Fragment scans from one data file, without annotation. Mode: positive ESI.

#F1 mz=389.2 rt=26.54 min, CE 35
productMz <- c(329.0, 314.9, 371.0, 260.7, 243.0, 325.1, 345.2, 379.6, 307.0, 332.8, 360.8, 372.1, 330.9, 380.9)
int <- c(999, 802, 510, 475, 388, 352, 282, 230, 226, 221, 209, 194, 180, 160)

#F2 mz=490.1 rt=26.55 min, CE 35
productMz <- c(349.4, 340.4, 384.8, 471.4, 480.7, 343.3, 472.3, 226.9, 481.5, 385.5, 355.3, 426.2, 376.0, 362.1)
int <- c(999, 503, 225, 203, 145, 139, 124, 83, 81, 71, 60, 58, 54, 44)

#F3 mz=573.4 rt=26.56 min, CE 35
productMz <- c(563.9, 564.6, 500.1, 508.9, 509.6, 555.6, 554.9, 444.9, 432.5)
int <- c(999, 685, 444, 252, 144, 136, 71, 60, 46)

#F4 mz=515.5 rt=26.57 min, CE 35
productMz <- c(498.5, 257.1, 175.0, 497.4, 242.1, 341.2, 271.2, 274.1, 364.9, 441.0, 225.0, 499.5, 368.3, 387.0)
int <- c(999, 443, 328, 274, 244, 164, 159, 105, 95, 78, 73, 69, 68, 64)

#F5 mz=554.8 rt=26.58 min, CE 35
productMz <- c(545.2, 413.5, 404.7, 490.0, 471.5, 536.3, 340.3, 227.0, 546.0, 449.0, 355.3, 440.2, 325.3)
int <- c(999, 418, 139, 127, 95, 67, 67, 65, 59, 58, 58, 43, 40)

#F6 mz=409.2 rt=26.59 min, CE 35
productMz <- c(294.2, 351.7, 391.2, 392.3, 390.4, 345.0, 346.2, 352.9, 369.7, 349.0, 370.8, 365.2, 147.1, 350.0)
int <- c(999, 895, 293, 213, 181, 159, 144, 135, 107, 106, 101, 94, 93, 93)

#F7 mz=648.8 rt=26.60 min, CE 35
productMz <- c(631.1, 639.9, 521.0, 556.8, 639.2, 630.4, 575.8, 584.1, 520.1, 526.4, 636.6, 574.8, 499.0, 470.9)
int <- c(999, 879, 698, 616, 612, 541, 473, 443, 351, 325, 291, 287, 268, 229)

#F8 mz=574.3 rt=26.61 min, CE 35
productMz <- c(565.1, 564.5, 501.0, 510.1, 500.3, 555.8, 556.6, 566.1, 509.3, 446.0)
int <- c(999, 295, 180, 162, 129, 127, 112, 92, 73, 45)

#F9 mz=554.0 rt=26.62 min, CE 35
productMz <- c(545.0, 413.5, 404.5, 471.4, 489.8, 536.3, 340.5, 355.2, 440.0, 227.1, 325.3, 490.5)
int <- c(999, 479, 187, 123, 113, 99, 97, 87, 82, 62, 56, 41)

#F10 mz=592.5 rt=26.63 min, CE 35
productMz <- c(574.4, 583.2, 408.2, 584.0, 321.2, 428.3, 355.3, 410.1, 521.4, 234.2, 446.3, 390.2, 341.1, 373.2)
int <- c(999, 926, 585, 276, 233, 204, 169, 157, 128, 119, 118, 101, 89, 77)

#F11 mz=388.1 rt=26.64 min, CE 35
productMz <- c(258.1, 325.1, 378.8, 260.1, 277.7, 371.1, 388.0, 342.9, 333.4, 369.6, 331.2, 373.6, 360.9, 314.1)
int <- c(999, 750, 640, 638, 617, 460, 413, 408, 393, 359, 329, 311, 307, 300)

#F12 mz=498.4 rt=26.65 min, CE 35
productMz <- c(490.0, 489.4, 480.1, 370.9, 370.1, 481.1, 349.3, 424.0)
int <- c(999, 842, 69, 64, 58, 55, 52, 44)

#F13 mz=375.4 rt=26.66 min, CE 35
productMz <- c(307.0, 311.0, 223.9, 269.9, 330.0, 331.1, 249.1, 328.9, 240.1, 242.0, 366.0, 346.8, 243.9, 366.8)
int <- c(999, 999, 309, 257, 160, 153, 137, 134, 123, 122, 117, 100, 99, 97)

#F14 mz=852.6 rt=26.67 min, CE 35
productMz <- c(777.6, 724.9, 703.0, 724.0, 835.4, 585.1, 834.6, 833.7, 788.1, 701.9, 666.6, 778.8, 456.9, 689.1)
int <- c(999, 770, 525, 524, 523, 496, 464, 435, 410, 365, 361, 351, 287, 272)

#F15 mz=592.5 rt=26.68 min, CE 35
productMz <- c(574.4, 583.2, 408.3, 321.3, 428.2, 355.2, 584.0, 410.3, 234.2, 446.3, 390.3, 521.3, 341.2, 373.2)
int <- c(999, 758, 567, 223, 214, 184, 171, 151, 135, 133, 114, 106, 95, 90)

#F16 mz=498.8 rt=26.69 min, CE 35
productMz <- c(489.7, 490.4, 480.4)
int <- c(999, 107, 45)

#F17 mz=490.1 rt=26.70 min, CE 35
productMz <- c(349.4, 340.4, 384.9, 471.5, 343.3, 480.8, 227.0, 481.5, 472.3, 426.0, 355.2)
int <- c(999, 443, 293, 212, 139, 96, 88, 70, 68, 50, 43)

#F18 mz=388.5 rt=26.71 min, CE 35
productMz <- c(329.0, 314.9, 371.0, 258.0, 324.8, 379.4, 342.9, 370.2, 261.0, 380.5, 360.8, 327.8, 333.0, 260.0)
int <- c(999, 899, 726, 695, 529, 427, 408, 372, 370, 351, 350, 338, 326, 321)

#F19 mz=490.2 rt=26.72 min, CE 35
productMz <- c(349.4, 340.4, 385.0, 471.4, 343.3, 480.7, 472.2, 355.3, 481.5, 227.0, 375.9)
int <- c(999, 505, 304, 167, 131, 111, 92, 84, 66, 61, 48)

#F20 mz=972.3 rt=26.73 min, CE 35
productMz <- c(954.2, 705.5, 907.5, 801.5, 851.2, 962.9, 908.4, 897.3, 758.0, 844.1, 820.7, 957.5, 741.6, 758.9)
int <- c(999, 563, 506, 422, 130, 123, 113, 95, 91, 84, 61, 57, 53, 52)

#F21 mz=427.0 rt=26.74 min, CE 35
productMz <- c(214.8, 345.0, 409.2, 408.4, 232.6, 299.0, 382.2, 306.9, 370.9, 417.9, 316.8, 410.2, 297.0, 359.2)
int <- c(999, 932, 344, 334, 300, 292, 247, 217, 186, 172, 155, 143, 126, 113)

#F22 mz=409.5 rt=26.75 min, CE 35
productMz <- c(294.2, 351.9, 346.0, 392.2, 391.3, 295.1, 345.1, 393.2, 400.1, 400.7, 299.9, 334.9, 281.1, 347.1)
int <- c(999, 606, 276, 273, 214, 194, 184, 149, 147, 136, 134, 108, 101, 93)

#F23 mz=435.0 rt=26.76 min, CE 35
productMz <- c(306.9)
int <- c(999)

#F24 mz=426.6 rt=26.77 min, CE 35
productMz <- c(240.8, 298.0, 258.6, 345.0, 214.8, 409.1, 382.3, 408.2)
int <- c(999, 238, 184, 164, 102, 89, 61, 54)

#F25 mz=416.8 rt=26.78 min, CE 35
productMz <- c(175.0, 399.4, 254.2, 398.3, 216.1, 202.2, 363.3, 407.4, 345.1, 356.4, 250.2, 242.2, 352.9, 157.1)
int <- c(999, 370, 314, 280, 271, 245, 110, 108, 72, 62, 61, 60, 54, 54)

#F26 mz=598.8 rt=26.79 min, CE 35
productMz <- c(589.9, 530.5, 275.2, 521.4, 421.2, 581.2, 590.5, 507.6, 476.9, 485.9, 394.4, 430.3, 582.2, 293.1)
int <- c(999, 832, 280, 260, 203, 176, 136, 116, 111, 109, 109, 93, 70, 61)

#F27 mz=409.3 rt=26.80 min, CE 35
productMz <- c(294.1, 351.9, 392.2, 391.0, 348.9, 346.0, 335.0, 345.0, 399.8, 394.2, 147.0, 364.0, 352.8, 299.2)
int <- c(999, 475, 233, 158, 141, 127, 119, 118, 104, 94, 88, 80, 71, 66)

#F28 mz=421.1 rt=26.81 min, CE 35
productMz <- c(402.5, 411.7, 376.9, 307.1, 345.2, 412.5, 365.8, 421.0, 364.8, 331.1, 346.2, 363.2, 356.9, 352.8)
int <- c(999, 662, 468, 427, 404, 371, 359, 356, 354, 351, 309, 284, 270, 266)

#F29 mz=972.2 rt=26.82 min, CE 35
productMz <- c(954.1, 907.5, 705.5, 851.1, 801.4, 792.7, 897.3, 963.0, 954.8, 758.0, 903.4, 908.7, 802.0, 489.5)
int <- c(999, 430, 426, 370, 368, 105, 93, 91, 89, 87, 83, 65, 60, 55)

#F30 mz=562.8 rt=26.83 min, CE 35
productMz <- c(553.8, 545.0, 554.6)
int <- c(999, 216, 192)

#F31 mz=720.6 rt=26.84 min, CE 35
productMz <- c(702.8, 711.6, 592.0, 656.8, 552.4, 592.8, 710.7, 535.0, 655.9, 646.5, 627.9, 570.1, 676.6, 660.2)
int <- c(999, 573, 560, 464, 439, 411, 333, 329, 278, 227, 205, 180, 170, 154)

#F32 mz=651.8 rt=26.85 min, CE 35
productMz <- c(634.4, 633.3, 635.4, 606.5, 642.6, 607.5, 608.7, 523.0, 524.2, 588.3, 560.1, 573.6, 583.8, 585.6)
int <- c(999, 481, 294, 245, 190, 135, 79, 74, 72, 67, 59, 56, 52, 48)

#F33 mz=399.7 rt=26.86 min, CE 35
productMz <- c(214.9, 325.9, 272.0, 335.3, 232.6, 343.0, 270.8, 250.0, 331.2, 390.9, 324.9, 381.1, 341.1, 288.8)
int <- c(999, 782, 480, 451, 315, 246, 243, 231, 230, 222, 206, 199, 170, 146)

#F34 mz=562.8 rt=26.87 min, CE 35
productMz <- c(554.1, 553.4, 544.9, 545.5, 501.7)
int <- c(999, 480, 191, 78, 63)

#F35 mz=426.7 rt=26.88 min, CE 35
productMz <- c(240.9, 298.0, 258.7, 345.1, 214.9, 408.4, 315.6)
int <- c(999, 258, 234, 146, 120, 65, 41)

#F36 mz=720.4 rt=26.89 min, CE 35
productMz <- c(702.4, 655.7, 710.6, 591.8, 534.8, 592.8, 552.5, 711.5, 647.6, 644.6, 677.8, 557.5, 656.6, 610.1)
int <- c(999, 903, 691, 688, 619, 588, 535, 493, 427, 419, 378, 314, 305, 297)

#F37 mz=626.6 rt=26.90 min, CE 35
productMz <- c(617.3, 609.4, 553.6, 562.3, 608.5, 618.0, 551.7, 557.8, 498.2, 582.0, 499.1, 563.1, 570.9, 544.9)
int <- c(999, 929, 865, 753, 726, 408, 390, 306, 263, 198, 182, 167, 149, 137)

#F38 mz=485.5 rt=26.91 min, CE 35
productMz <- c(302.2, 424.4, 476.1, 184.1, 467.1, 468.1, 441.1, 411.0, 356.9, 425.1, 477.0, 426.3, 357.9, 375.1)
int <- c(999, 159, 127, 122, 114, 111, 91, 88, 85, 75, 72, 72, 71, 67)

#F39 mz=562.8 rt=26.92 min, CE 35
productMz <- c(553.7, 554.5, 544.9, 545.5, 501.7, 489.6)
int <- c(999, 228, 161, 75, 74, 40)

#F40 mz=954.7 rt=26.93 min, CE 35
productMz <- c(936.2, 826.9, 804.5, 943.7, 936.9, 880.0, 939.4, 891.0, 871.7, 824.2, 911.0, 822.5, 945.5, 826.1)
int <- c(999, 961, 680, 620, 568, 479, 438, 430, 346, 334, 318, 314, 310, 283)

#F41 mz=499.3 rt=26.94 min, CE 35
productMz <- c(489.8, 490.5, 370.9, 481.1, 435.8, 349.0, 425.0, 388.5)
int <- c(999, 699, 79, 74, 49, 47, 45, 41)

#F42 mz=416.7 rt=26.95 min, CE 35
productMz <- c(175.0, 216.1, 399.4, 254.2, 398.3, 202.0, 407.8, 363.4, 359.9, 406.5, 242.3, 214.9, 345.1, 237.2)
int <- c(999, 412, 336, 297, 227, 214, 124, 91, 80, 80, 76, 74, 64, 59)

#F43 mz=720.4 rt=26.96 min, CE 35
productMz <- c(592.0, 702.6, 534.6, 711.7, 655.7, 710.7, 656.7, 708.6, 593.0, 557.3, 552.5, 645.5, 701.7, 705.7)
int <- c(999, 874, 862, 817, 759, 750, 722, 660, 515, 493, 489, 470, 425, 411)

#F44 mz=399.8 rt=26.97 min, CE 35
productMz <- c(214.7, 325.9, 232.6, 272.0, 335.1, 289.2, 325.0, 381.1, 331.1, 382.1, 343.1, 249.9, 290.0, 396.9)
int <- c(999, 609, 402, 297, 245, 223, 217, 215, 201, 177, 163, 151, 143, 133)

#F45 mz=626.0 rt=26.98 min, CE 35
productMz <- c(608.5, 607.4, 617.2, 345.2, 553.7, 609.6, 616.4, 562.0, 346.4, 498.3, 557.3, 497.2, 563.0, 433.2)
int <- c(999, 611, 317, 148, 139, 124, 117, 107, 105, 87, 85, 83, 77, 76)

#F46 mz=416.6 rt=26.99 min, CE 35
productMz <- c(175.1, 399.3, 398.2, 216.1, 202.1, 254.2, 242.1, 407.1, 204.8, 289.1, 344.9, 416.9, 250.0, 372.0)
int <- c(999, 369, 328, 284, 261, 238, 113, 102, 102, 79, 79, 75, 74, 72)

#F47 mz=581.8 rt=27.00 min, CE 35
productMz <- c(572.7, 563.5, 564.2, 517.5, 573.5, 508.4, 499.5, 509.0)
int <- c(999, 150, 142, 129, 98, 85, 44, 44)

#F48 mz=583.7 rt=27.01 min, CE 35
productMz <- c(574.8, 575.5, 566.1)
int <- c(999, 158, 41)

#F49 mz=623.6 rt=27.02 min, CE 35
productMz <- c(606.4, 605.7, 344.3, 431.2, 332.1, 403.2, 263.0, 495.0, 350.2, 235.1, 435.0, 326.2, 614.1, 274.1)
int <- c(999, 859, 351, 188, 159, 113, 112, 107, 94, 92, 89, 82, 63, 57)

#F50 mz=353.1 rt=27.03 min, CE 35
productMz <- c(296.8, 224.9, 288.9, 227.0, 244.8, 334.9, 242.8, 314.7, 225.8, 292.9, 343.0, 243.8, 353.0, 284.9)
int <- c(999, 781, 537, 380, 356, 354, 269, 189, 154, 136, 125, 121, 119, 118)

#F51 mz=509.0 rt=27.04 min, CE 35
productMz <- c(435.0, 499.9, 500.6, 444.8, 380.9, 345.0, 491.1, 445.4, 435.9, 359.0, 214.9, 490.3)
int <- c(999, 719, 516, 208, 151, 133, 88, 81, 61, 60, 42, 41)

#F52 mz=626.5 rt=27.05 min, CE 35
productMz <- c(617.7, 608.4, 609.4, 562.5, 553.5, 498.1, 554.1, 617.0, 499.1, 611.6, 552.0, 476.0, 544.6, 517.0)
int <- c(999, 685, 564, 562, 497, 279, 247, 240, 199, 145, 141, 117, 113, 112)

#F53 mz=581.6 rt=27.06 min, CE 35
productMz <- c(572.7, 572.0, 563.3, 517.5, 564.2, 508.2, 453.1, 573.5, 509.0, 499.2)
int <- c(999, 275, 203, 189, 174, 149, 70, 53, 45, 43)

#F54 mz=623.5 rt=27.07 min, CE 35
productMz <- c(606.5, 605.7, 344.3, 431.2, 332.2, 263.1, 403.2, 495.1, 326.2, 350.2, 235.0, 361.3, 434.9, 274.3)
int <- c(999, 765, 338, 160, 137, 118, 114, 114, 100, 91, 78, 67, 63, 60)

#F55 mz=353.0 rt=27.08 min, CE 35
productMz <- c(224.8, 296.9, 289.0, 334.8, 244.5, 242.7, 227.0, 292.9, 343.0, 278.7, 201.9, 225.7, 352.8, 216.0)
int <- c(999, 780, 621, 398, 372, 355, 315, 289, 226, 199, 185, 156, 143, 127)

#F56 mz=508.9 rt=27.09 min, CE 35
productMz <- c(500.0, 435.0, 444.9, 344.9, 381.0, 491.1, 359.0)
int <- c(999, 463, 238, 123, 102, 70, 59)

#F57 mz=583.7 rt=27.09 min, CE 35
productMz <- c(574.9, 566.0)
int <- c(999, 47)

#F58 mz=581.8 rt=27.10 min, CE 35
productMz <- c(572.3, 573.0, 564.1, 508.5, 517.5, 563.4, 573.6, 453.2)
int <- c(999, 727, 285, 227, 226, 187, 141, 49)

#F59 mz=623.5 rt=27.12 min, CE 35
productMz <- c(606.4, 605.5, 344.3, 431.2, 332.2, 403.3, 263.1, 495.1, 326.2, 350.3, 235.1, 361.4, 435.0, 274.2)
int <- c(999, 469, 266, 146, 125, 92, 91, 79, 77, 69, 62, 52, 51, 44)

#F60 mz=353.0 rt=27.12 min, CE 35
productMz <- c(224.7, 289.0, 296.9, 244.6, 226.9, 334.9, 314.6, 242.6, 225.8, 201.8, 278.8, 344.2, 296.3, 234.8)
int <- c(999, 890, 870, 563, 417, 381, 319, 315, 254, 230, 226, 220, 202, 193)

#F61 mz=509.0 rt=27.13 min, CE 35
productMz <- c(500.1, 434.8, 445.0, 490.9, 345.0, 500.9, 381.2)
int <- c(999, 580, 250, 85, 63, 58, 58)

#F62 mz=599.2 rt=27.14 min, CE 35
productMz <- c(530.5, 589.9, 590.5, 521.6, 275.0, 421.3, 581.2, 430.3, 507.6, 582.2, 293.1, 486.0, 394.2, 476.8)
int <- c(999, 829, 415, 307, 266, 232, 163, 122, 114, 113, 99, 94, 80, 68)

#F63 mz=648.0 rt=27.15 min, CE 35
productMz <- c(639.0, 630.2, 629.4, 583.7, 638.3, 525.8, 519.9, 639.8, 584.7, 574.6, 573.9, 578.8, 603.5, 587.2)
int <- c(999, 948, 533, 440, 428, 380, 269, 231, 225, 204, 194, 175, 168, 162)

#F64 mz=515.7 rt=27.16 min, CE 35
productMz <- c(498.5, 257.1, 175.1, 242.1, 497.3, 271.1, 499.4, 341.2, 274.1, 225.0, 385.3, 368.2, 382.3, 158.0)
int <- c(999, 468, 343, 284, 265, 176, 155, 146, 141, 90, 82, 65, 61, 60)

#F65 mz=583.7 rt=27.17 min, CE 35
productMz <- c(574.8, 575.5)
int <- c(999, 129)

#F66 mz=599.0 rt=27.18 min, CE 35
productMz <- c(590.1, 530.5, 521.4, 275.1, 421.2, 580.8, 430.3, 485.9, 582.1, 581.4, 394.3, 507.4, 293.1, 522.0)
int <- c(999, 746, 234, 209, 168, 125, 94, 86, 85, 78, 72, 59, 55, 52)

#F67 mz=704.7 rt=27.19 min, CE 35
productMz <- c(686.9, 577.0, 640.6, 576.2, 695.2, 696.1, 611.7, 688.9, 630.1, 660.4, 554.5, 643.4, 687.6, 684.6)
int <- c(999, 925, 726, 548, 421, 367, 318, 307, 304, 275, 265, 262, 255, 247)

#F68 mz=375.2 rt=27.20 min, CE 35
productMz <- c(307.1, 311.0, 223.9, 269.9, 241.9, 249.1, 282.9, 328.8, 240.0, 357.0, 243.9, 346.9, 331.0, 366.1)
int <- c(999, 713, 238, 185, 165, 118, 110, 109, 103, 93, 85, 83, 82, 77)

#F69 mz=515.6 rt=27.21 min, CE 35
productMz <- c(498.4, 257.1, 497.7, 175.0, 242.0, 271.2, 341.3, 499.6, 274.2, 225.0, 385.3, 306.1, 506.1, 441.0)
int <- c(999, 553, 487, 380, 318, 200, 160, 151, 129, 112, 85, 79, 74, 66)

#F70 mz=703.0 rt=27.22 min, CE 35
productMz <- c(575.2, 434.9, 685.1, 307.1, 558.1, 574.6, 694.5, 639.1, 552.9, 628.8, 638.1, 659.1, 693.5, 572.6)
int <- c(999, 575, 543, 429, 268, 212, 197, 180, 179, 172, 159, 157, 157, 134)

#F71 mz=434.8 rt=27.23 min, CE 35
productMz <- c(307.1)
int <- c(999)

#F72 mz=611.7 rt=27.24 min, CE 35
productMz <- c(602.8, 356.2, 355.0, 593.2, 594.3, 603.5, 601.8, 547.6, 307.0, 425.8, 538.0, 483.0, 484.0, 536.9)
int <- c(999, 777, 543, 491, 470, 454, 418, 413, 261, 237, 228, 227, 219, 219)

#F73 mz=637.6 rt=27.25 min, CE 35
productMz <- c(515.0, 628.6, 627.8, 619.3, 515.9, 620.2, 560.2, 509.9, 622.7, 559.4, 573.4, 452.9, 470.4, 574.2)
int <- c(999, 443, 311, 265, 170, 168, 144, 123, 118, 113, 109, 107, 104, 89)

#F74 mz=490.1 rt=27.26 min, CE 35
productMz <- c(349.6, 340.5, 385.1, 471.5, 472.5, 343.2, 227.1, 344.2, 481.2, 355.3, 376.2)
int <- c(999, 388, 277, 121, 106, 75, 58, 52, 45, 44, 40)

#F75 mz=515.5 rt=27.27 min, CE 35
productMz <- c(498.4, 257.2, 175.0, 497.4, 242.0, 271.2, 341.2, 274.1, 365.0, 441.0, 385.3, 506.0, 387.1, 278.1)
int <- c(999, 455, 288, 281, 233, 128, 127, 125, 93, 90, 75, 73, 64, 61)

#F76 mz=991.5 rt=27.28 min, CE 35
productMz <- c(973.3, 909.1, 918.0, 918.6, 705.4, 907.5)
int <- c(999, 106, 95, 73, 44, 40)

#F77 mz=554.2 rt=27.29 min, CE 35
productMz <- c(545.1, 413.3, 404.4, 489.9, 535.7, 544.5, 340.3, 471.5, 355.3, 227.2, 439.9, 493.3, 413.9, 448.8)
int <- c(999, 366, 185, 150, 108, 99, 93, 90, 76, 75, 65, 57, 56, 49)

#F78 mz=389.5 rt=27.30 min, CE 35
productMz <- c(329.0, 315.0, 242.8, 370.9, 380.5, 332.9, 331.1, 260.4, 321.2, 326.1, 330.1, 381.5, 371.7, 372.4)
int <- c(999, 729, 627, 455, 365, 329, 319, 298, 265, 246, 246, 228, 212, 208)

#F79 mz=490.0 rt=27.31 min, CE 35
productMz <- c(349.3, 349.9, 340.5, 385.2, 471.4, 472.5, 343.2, 227.1, 481.0, 355.2, 375.8, 344.2, 307.2, 147.1)
int <- c(999, 956, 812, 524, 301, 196, 196, 161, 135, 101, 94, 92, 84, 60)

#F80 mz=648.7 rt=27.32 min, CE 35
productMz <- c(630.4, 639.2, 567.7, 636.5, 640.2, 575.2, 526.0, 521.1, 631.4, 583.9, 520.2, 573.9, 580.9, 555.8)
int <- c(999, 409, 366, 279, 170, 168, 141, 139, 134, 129, 124, 116, 112, 110)

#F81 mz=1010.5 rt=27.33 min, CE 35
productMz <- c(992.2, 928.1, 993.1, 937.7, 945.7, 936.8, 995.0, 995.8)
int <- c(999, 128, 125, 96, 76, 59, 50, 50)

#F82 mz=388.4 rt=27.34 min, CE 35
productMz <- c(328.9, 371.0, 258.0, 370.1, 314.9, 324.9, 379.8, 261.0, 342.9, 379.0, 388.2, 329.9, 277.8, 314.0)
int <- c(999, 700, 677, 615, 599, 491, 397, 383, 361, 352, 349, 347, 319, 309)

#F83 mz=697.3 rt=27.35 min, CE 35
productMz <- c(679.8, 688.0, 689.0, 569.2, 622.9, 633.4, 679.0, 546.8, 620.6, 628.7, 629.5, 570.1, 621.8, 653.4)
int <- c(999, 830, 793, 621, 616, 576, 515, 484, 483, 423, 390, 346, 332, 318)

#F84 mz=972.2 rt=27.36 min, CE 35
productMz <- c(954.4, 907.5, 705.6, 801.8, 908.5, 851.3, 706.6, 792.8, 757.9, 758.6, 889.7, 963.2, 820.7)
int <- c(999, 436, 377, 315, 270, 250, 130, 68, 60, 59, 44, 43, 41)

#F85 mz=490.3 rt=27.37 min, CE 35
productMz <- c(349.3, 340.2, 341.1, 350.4, 384.9, 471.4, 472.9, 227.0, 481.0, 343.2, 355.2, 445.0, 472.1, 381.1)
int <- c(999, 407, 312, 272, 223, 180, 165, 114, 111, 107, 102, 90, 84, 65)

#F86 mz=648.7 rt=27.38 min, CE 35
productMz <- c(630.5, 636.6, 639.1, 567.8, 640.1, 583.9, 631.5, 521.1, 525.9, 575.0, 498.1, 411.4, 520.0, 584.9)
int <- c(999, 274, 226, 191, 178, 165, 165, 161, 124, 120, 99, 97, 92, 90)

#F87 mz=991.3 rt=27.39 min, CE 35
productMz <- c(972.9, 973.6, 918.2, 909.1, 927.1, 907.5, 853.9, 705.5, 900.1)
int <- c(999, 322, 220, 153, 52, 49, 44, 43, 41)

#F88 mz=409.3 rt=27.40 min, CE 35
productMz <- c(294.1, 351.9, 392.2, 391.2, 400.5, 346.1, 335.1, 276.1, 348.8, 364.0, 350.2, 345.2, 147.1, 353.0)
int <- c(999, 281, 207, 129, 111, 108, 81, 78, 70, 66, 62, 62, 60, 58)

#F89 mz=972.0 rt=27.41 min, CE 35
productMz <- c(954.2, 907.6, 705.5, 801.6, 851.1, 758.0, 489.4, 792.5, 908.6, 889.7, 820.7, 741.4, 714.5, 706.6)
int <- c(999, 636, 465, 386, 267, 77, 60, 54, 51, 49, 46, 44, 43, 43)

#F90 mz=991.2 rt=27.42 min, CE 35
productMz <- c(973.2, 918.2, 909.0, 705.5, 907.6, 926.9)
int <- c(999, 174, 97, 55, 43, 41)

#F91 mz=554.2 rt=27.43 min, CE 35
productMz <- c(545.0, 413.4, 490.1, 536.3, 404.3, 471.4, 340.2, 355.3, 493.4, 227.0, 439.9, 448.9)
int <- c(999, 366, 141, 128, 114, 95, 80, 65, 63, 56, 44, 41)
